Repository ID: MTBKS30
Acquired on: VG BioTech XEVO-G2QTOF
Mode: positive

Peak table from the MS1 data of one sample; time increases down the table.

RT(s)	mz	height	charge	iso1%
635	182.961	3.5e2	-	-
635	223.991	4.9e2	-	-
635	141.983	4.0e2	-	-
636	283.264	7.3e2	1	24
637	91.504	3.2e2	-	-
637	90.507	4.6e2	-	-
637	255.234	2.9e2	-	-
637	131.535	2.9e2	-	-
637	284.911	3.2e2	-	-
638	113.017	4.9e2	-	-
638	224.162	3.2e2	-	-
639	141.985	2.9e2	-	-
639	131.532	3.9e2	-	-
639	223.987	6.1e2	-	-
640	223.990	5.2e2	-	-
641	284.911	3.1e2	-	-
641	90.509	3.1e2	-	-
641	113.015	3.5e2	-	-
642	283.261	6.1e2	1	27
642	223.986	3.9e2	-	-
642	156.990	3.0e2	-	-
642	283.263	6.2e2	-	-
642	91.503	3.8e2	-	-
643	111.521	7.7e2	-	-
643	284.910	3.7e2	-	-
644	186.981	4.3e2	-	-
644	142.122	3.8e2	-	-
644	112.518	5.0e2	-	-
644	113.016	3.5e2	-	-
644	156.988	3.1e2	-	-
645	140.995	3.4e2	-	-
645	283.256	4.2e2	-	-
645	186.986	4.0e2	-	-
645	267.268	3.6e2	-	-
645	110.021	3.0e2	-	-
646	141.984	3.7e2	-	-
646	283.267	7.2e2	-	-
646	284.911	4.0e2	-	-
647	184.980	3.2e2	-	-
648	267.266	6.4e2	-	-
648	255.232	3.4e2	-	-
648	190.958	3.3e2	-	-
649	281.246	3.1e2	-	-
650	281.252	4.5e2	-	-
650	297.243	3.5e2	-	-
651	255.227	5.8e2	-	-
651	363.307	2.9e2	-	-
651	263.237	7.5e2	-	-
651	284.263	4.8e2	-	-
651	377.328	4.3e2	-	-
652	570.592	7.6e2	1	33
652	227.200	3.2e2	-	-
652	265.249	4.1e2	-	-
652	279.229	4.1e2	-	-
652	263.235	5.4e2	-	-
652	255.232	6.1e2	-	-
652	281.253	5.5e2	-	-
652	570.456	4.0e2	-	-
652	635.398	2.9e2	-	-
653	265.251	3.9e2	-	-
653	599.401	3.9e2	-	-
653	153.128	4.8e2	-	-
653	526.429	3.8e2	1	39
653	445.120	3.7e2	-	-
653	223.988	4.0e2	-	-
653	282.277	3.3e2	-	-
653	245.225	3.1e2	-	-
653	547.359	5.8e2	-	-
653	465.384	3.6e2	-	-
653	227.198	3.3e2	-	-
653	422.385	3.1e2	-	-
653	570.600	5.6e2	-	-
653	128.107	4.2e2	-	-
653	635.422	3.0e2	1	43
653	299.257	2.9e2	-	-
653	599.623	5.9e2	-	-
653	591.385	5.0e2	1	27
653	282.251	3.6e2	-	-
654	153.131	3.7e2	-	-
654	249.258	6.9e2	-	-
654	459.308	4.5e2	-	-
654	171.150	4.5e2	-	-
654	280.267	3.8e2	-	-
654	225.166	3.7e2	-	-
654	226.180	3.5e2	-	-
654	421.351	7.0e2	1	34
654	510.431	3.0e2	-	-
654	570.599	2.9e2	-	-
654	421.340	3.0e2	-	-
654	255.231	7.5e2	-	-
654	279.231	6.0e2	-	-
654	503.333	5.8e2	-	-
654	591.378	4.0e2	-	-
654	482.402	5.4e2	-	-
654	422.383	4.9e2	-	-
656	465.377	5.7e2	-	-
656	459.318	4.5e2	-	-
656	438.372	4.5e2	-	-
656	373.256	4.2e2	-	-
656	415.274	4.1e2	-	-
656	381.246	6.4e2	-	-
656	333.303	3.9e2	-	-
656	167.104	4.0e2	-	-
656	291.196	3.9e2	-	-
656	365.250	3.0e2	-	-
656	153.128	4.8e2	-	-
656	110.019	4.4e2	-	-
656	422.368	3.0e2	-	-
656	225.168	5.4e2	-	-
656	391.277	3.3e2	-	-
656	702.539	3.1e2	1	45
656	411.217	3.1e2	-	-
656	672.443	3.0e2	-	-
656	235.134	2.9e2	-	-
656	409.275	2.9e2	-	-
656	679.439	5.2e2	-	-
656	163.112	4.2e2	-	-
656	333.300	4.2e2	-	-
656	435.292	6.3e2	-	-
656	627.678	4.6e2	-	-
656	382.245	3.7e2	-	-
656	316.203	5.3e2	-	-
656	662.417	4.8e2	-	-
657	598.626	6.9e2	-	-
657	250.155	3.7e2	-	-
657	399.247	3.6e2	-	-
657	628.666	2.9e2	-	-
657	382.249	6.7e2	-	-
657	249.258	5.7e2	-	-
657	591.387	4.4e2	-	-
657	459.302	4.2e2	-	-
657	672.418	3.2e2	1	52
657	347.240	3.0e2	-	-
657	221.152	3.0e2	-	-
657	209.153	2.9e2	-	-
657	128.106	6.5e2	-	-
657	570.457	5.9e2	-	-
657	233.151	5.9e2	-	-
657	598.397	5.1e2	-	-
657	614.483	5.0e2	-	-
657	343.223	4.2e2	-	-
657	163.110	3.4e2	-	-
657	251.183	3.1e2	-	-
657	299.199	6.8e2	-	-
657	225.165	5.5e2	-	-
657	581.402	5.4e2	1	55
657	526.424	4.2e2	-	-
657	318.216	3.2e2	-	-
657	371.254	2.9e2	-	-
657	315.193	7.2e2	-	-
657	547.362	5.5e2	1	30
657	347.232	3.2e2	-	-
657	111.117	2.9e2	-	-
657	399.252	4.3e2	-	-
657	241.214	3.8e2	-	-
657	269.248	3.6e2	-	-
657	597.394	3.6e2	-	-
657	226.183	3.1e2	-	-
657	435.284	6.5e2	-	-
657	627.664	6.0e2	-	-
657	632.392	2.9e2	-	-
657	503.330	5.7e2	-	-
657	233.154	5.6e2	-	-
657	663.419	3.9e2	-	-
657	316.196	3.0e2	-	-
658	299.194	3.7e2	-	-
658	249.148	3.3e2	-	-
658	291.193	4.5e2	-	-
658	614.479	3.8e2	-	-
658	378.329	3.0e2	-	-
658	547.371	4.0e2	-	-
658	289.182	3.6e2	-	-
658	465.387	3.1e2	-	-
658	136.020	4.6e2	-	-
658	435.295	3.7e2	-	-
658	391.279	3.3e2	-	-
658	240.162	3.1e2	-	-
658	482.405	7.0e2	-	-
658	391.284	4.0e2	-	-
658	170.097	3.2e2	-	-
658	526.434	7.6e2	1	18
658	394.352	4.6e2	1	29
658	128.103	4.4e2	-	-
659	352.317	3.6e2	-	-
659	595.284	3.6e2	-	-
659	163.110	3.6e2	-	-
659	422.385	3.4e2	-	-
659	268.082	3.1e2	-	-
659	503.337	6.3e2	-	-
659	225.166	4.3e2	-	-
659	137.131	2.9e2	-	-
659	316.196	2.9e2	-	-
659	171.147	7.1e2	-	-
659	268.271	5.7e2	-	-
659	547.363	4.0e2	-	-
659	658.516	3.4e2	-	-
659	598.629	5.0e2	-	-
659	591.392	3.1e2	-	-
659	438.379	7.5e2	1	25
659	421.356	5.2e2	-	-
